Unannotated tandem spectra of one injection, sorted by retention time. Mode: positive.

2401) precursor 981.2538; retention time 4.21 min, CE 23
	964.2274 100
	963.2250 18
	386.0953 14
	385.0915 12
	193.0496 11
	387.0979 9
	194.0530 5
	388.1002 3
	195.0544 2
	965.2348 2
	165.0513 1
	109.0549 1
	157.1825 1
	299.0637 1
	142.8825 1
	114.9463 1
	217.0447 1
	126.0190 1
	158.9172 1

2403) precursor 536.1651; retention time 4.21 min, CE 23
	299.0616 100
	415.0376 51
	202.0658 42
	281.0512 30
	65.9619 27
	291.7937 25

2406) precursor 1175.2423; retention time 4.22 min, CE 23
	1175.2421 100

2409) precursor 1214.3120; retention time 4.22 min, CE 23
	1197.2867 100
	621.1584 12
	577.1348 11
	983.2029 9
	193.0496 9
	385.0922 8
	1198.2991 7
	984.2019 6
	429.1192 6
	1175.2384 5
	791.1583 5
	1176.2490 4
	1153.2562 4
	1177.2542 3
	783.0309 3
	179.8018 3

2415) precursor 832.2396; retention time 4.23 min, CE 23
	355.0701 100
	299.0616 30
	815.2114 22
	429.0892 16
	221.0848 14
	415.0375 11
	239.0952 11
	281.0505 10
	202.0890 10
	503.1072 9
	190.8694 8
	149.0449 8
	683.3864 7
	808.8514 7
	122.1493 7
	132.9401 7
	116.0661 7
	281.9047 6
	235.2361 6
	102.9405 6
	188.9565 6
	489.0548 6
	266.9375 6

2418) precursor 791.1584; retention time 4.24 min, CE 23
	791.1575 100

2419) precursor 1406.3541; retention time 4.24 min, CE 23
	1389.3296 100
	193.0496 13
	577.1340 12
	385.0923 11
	813.2024 10
	621.1592 8
	769.1804 7
	1390.3223 7
	1175.2346 6
	983.2026 6
	1345.3104 4
	984.2044 4
	429.1185 3
	1176.2471 2
	791.1575 2
	792.1626 2
	149.0236 2
	1029.4331 2
	468.4739 2
	237.0759 2
	961.2192 1
	324.0605 1
	285.7935 1
	147.8144 1
	213.1466 1
	279.9688 1

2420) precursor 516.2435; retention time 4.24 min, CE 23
	516.2431 100
	366.1821 2
	457.2310 2
	280.1449 2
	202.0892 2
	404.2671 1
	181.2330 1
	466.5651 1
	72.0624 1
	334.3664 1
	149.1398 1
	218.8631 1

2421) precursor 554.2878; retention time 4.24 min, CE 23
	413.2685 100
	526.5968 4
	88.4404 4
	100.2270 4
	65.6281 4
	127.9997 4

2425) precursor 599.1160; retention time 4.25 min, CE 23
	599.1155 100
	184.0736 1
	555.3853 1
	339.2881 1
	396.1746 1
	184.8992 1
	161.8757 1

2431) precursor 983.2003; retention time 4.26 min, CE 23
	983.2000 100

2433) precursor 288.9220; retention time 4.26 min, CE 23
	220.9343 100
	90.9766 74
	202.0657 65
	240.1376 38
	258.3030 37
	167.9129 37
	182.1959 35

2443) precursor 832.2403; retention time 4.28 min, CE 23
	355.0695 100
	356.0709 53
	202.0657 23
	299.0613 22
	221.0847 17
	300.0615 16
	281.0505 15
	182.9895 15
	419.0998 14
	379.2592 13

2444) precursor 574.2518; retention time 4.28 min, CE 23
	574.2511 100
	528.2457 13
	463.2213 7
	184.0734 5
	506.2635 3
	167.9794 2
	198.9901 2
	238.7301 1
	306.1810 1
	371.7591 1
	209.9254 1
	186.0767 1
	383.1916 1
	406.1008 1

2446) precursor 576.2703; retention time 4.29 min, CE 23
	533.2274 100
	576.2661 79
	435.2506 48
	193.0491 40
	164.0080 35
	487.2220 22
	149.0232 19
	120.9661 9
	413.2691 9
	559.3826 8
	192.9142 6
	79.0344 6
	99.0547 6
	165.1905 6
	165.9794 5

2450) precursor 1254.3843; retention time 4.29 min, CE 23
	983.2007 100
	1175.2461 47
	202.0889 32
	984.2172 23
	470.7347 22
	574.8859 19
	718.8017 18
	230.9435 18
	329.0419 18
	405.6884 16
	144.1107 16

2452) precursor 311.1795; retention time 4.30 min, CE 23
	202.0657 100
	91.0542 91
	61.8978 61
	189.0126 57
	86.8753 51

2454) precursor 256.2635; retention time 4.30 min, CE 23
	256.2632 100

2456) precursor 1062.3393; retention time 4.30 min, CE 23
	983.1964 100
	1052.2834 84
	984.1895 82
	968.8997 79
	315.1086 73
	222.2122 72
	224.1965 66
	129.1621 59

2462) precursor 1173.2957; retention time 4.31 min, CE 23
	1156.2692 100
	1155.2657 14
	193.0493 12
	579.1398 11
	578.1361 10
	386.0935 8
	385.0919 7
	194.0531 6
	577.1348 6
	580.1440 4
	983.2014 4
	984.2072 4
	1157.2686 4
	387.0980 3
	624.5874 2
	411.4030 1
	344.8399 1
	380.8615 1
	156.1855 1
	193.1847 1
	167.8213 1

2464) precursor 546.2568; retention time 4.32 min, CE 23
	546.2562 100
	184.0734 14
	207.9980 5
	403.2329 4
	167.9793 4
	485.2013 3
	529.3713 3
	185.0771 3
	238.3002 2
	179.1873 2
	463.4373 2
	247.9669 2
	118.0825 2

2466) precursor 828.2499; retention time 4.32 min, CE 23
	811.2229 100
	193.0496 15
	235.0969 6
	812.2267 4
	149.0233 3
	385.0929 3
	577.1360 3
	725.1508 2
	335.6590 2
	739.8457 2
	105.8840 2
	580.6539 2
	642.5600 2
	276.0146 2
	178.2127 2
	353.2601 1
	551.7595 1
	115.8646 1
	823.3949 1
	789.2977 1

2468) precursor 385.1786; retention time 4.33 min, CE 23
	385.1780 100
	359.0766 8
	114.8565 3
	53.9723 3
	91.0540 3
	114.9825 3
	118.1085 3
	68.9196 3

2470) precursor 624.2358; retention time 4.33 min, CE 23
	184.0733 100
	202.0656 15
	221.0836 11
	295.1024 10
	239.0956 10
	309.3853 9
	185.0762 8
	549.9598 8
	95.9374 7
	136.0251 7
	200.8315 7
	290.2506 7
	88.1015 6
	148.8996 6
	182.2287 6
	165.9149 6

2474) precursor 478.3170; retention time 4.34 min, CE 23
	384.4562 100
	126.0593 81
	60.0574 76
	324.1547 76
	337.2734 75
	114.1248 69
	189.0122 67

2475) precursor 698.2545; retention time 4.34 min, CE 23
	681.1972 100
	239.0950 45
	369.1211 40
	295.1034 37
	221.0844 29
	652.1842 29
	250.1896 22
	602.1256 21
	485.8360 20
	533.9113 20

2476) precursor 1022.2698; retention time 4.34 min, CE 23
	1005.2452 100
	385.0928 11
	193.0497 10
	429.1178 10
	983.1996 6
	1006.2362 5
	984.1982 4
	463.2898 4
	259.2601 4
	143.9401 4
	110.0068 3
	893.5843 3
	235.1125 3
	127.9728 3

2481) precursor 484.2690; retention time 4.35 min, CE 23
	484.2742 100
	202.0890 27
	390.2207 16
	114.8769 16
	346.4167 15
	106.9055 15
	56.0871 14
	133.0858 14
	89.0597 13
	86.9987 13
	90.1280 13
	53.0284 12
	472.9878 12
	300.8634 11
	54.0607 11
	51.9902 11

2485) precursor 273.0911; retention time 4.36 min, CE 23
	273.0909 100
	130.0314 1

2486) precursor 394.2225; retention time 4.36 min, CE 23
	173.1430 100
	61.9265 98
	260.7097 97
	300.3712 91
	70.0529 86

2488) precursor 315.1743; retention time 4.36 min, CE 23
	202.0656 100
	259.7916 66
	88.9339 66
	157.0151 62
	264.9427 52

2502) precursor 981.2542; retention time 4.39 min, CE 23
	964.2266 100
	963.2215 15
	386.0946 12
	385.0905 12
	387.0973 10
	193.0493 10
	194.0530 6
	890.2317 2
	369.0570 2
	130.9816 2
	175.7913 2
	512.2338 2
	105.0309 2

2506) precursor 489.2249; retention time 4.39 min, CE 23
	489.2243 100
	418.9936 4
	65.9197 3
	174.9361 3
	60.9899 3
	222.0827 3
	355.4189 3
	273.1168 3

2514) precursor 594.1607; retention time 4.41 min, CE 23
	577.1334 100
	184.0733 61
	535.2418 4
	353.1682 3
	161.1233 3
	293.7662 2
	569.8876 2
	156.8003 2

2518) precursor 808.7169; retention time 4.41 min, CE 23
	574.2530 100
	581.8979 84
	184.0994 80
	211.9382 78
	590.2496 77
	272.3116 74

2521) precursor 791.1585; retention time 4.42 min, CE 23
	791.1578 100
	133.0858 1

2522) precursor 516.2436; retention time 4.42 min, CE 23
	516.2429 100
	339.0992 1
	141.9113 1
	319.6867 1

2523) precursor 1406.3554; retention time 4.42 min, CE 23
	1389.3292 100
	385.0915 15
	813.2031 13
	1390.3257 11
	193.0497 11
	769.1768 8
	1175.2516 8
	577.1341 8
	429.1187 7
	1345.3124 5
	983.1979 5
	621.1620 5
	1176.2617 3
	791.1522 3
	1286.9651 3
	1192.4985 2

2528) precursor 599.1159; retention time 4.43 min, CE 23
	599.1155 100
	184.0732 5
	487.2231 2
	553.2455 2
	552.2449 1
	351.2263 1
	245.9546 1
	167.9792 1
	168.9481 1
	562.5030 1
	393.1626 1
	102.0899 1
	468.5478 1
	467.5097 1
	107.8496 1
	150.1122 1
	95.9028 1
	227.8779 1

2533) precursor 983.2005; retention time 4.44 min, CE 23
	983.2000 100

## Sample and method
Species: Homo sapiens
Acquired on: Thermo Orbitrap Exploris 240
Preparation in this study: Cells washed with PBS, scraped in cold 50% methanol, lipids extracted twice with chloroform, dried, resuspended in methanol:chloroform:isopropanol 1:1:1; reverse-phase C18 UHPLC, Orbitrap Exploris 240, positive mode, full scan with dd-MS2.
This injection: strain: HFF-hTERT fibroblasts; material: cultured fibroblast cells; treatment: mock infection; time: 48 hours post infection; sample source: Primary human fibroblast cells (HFF)
Study: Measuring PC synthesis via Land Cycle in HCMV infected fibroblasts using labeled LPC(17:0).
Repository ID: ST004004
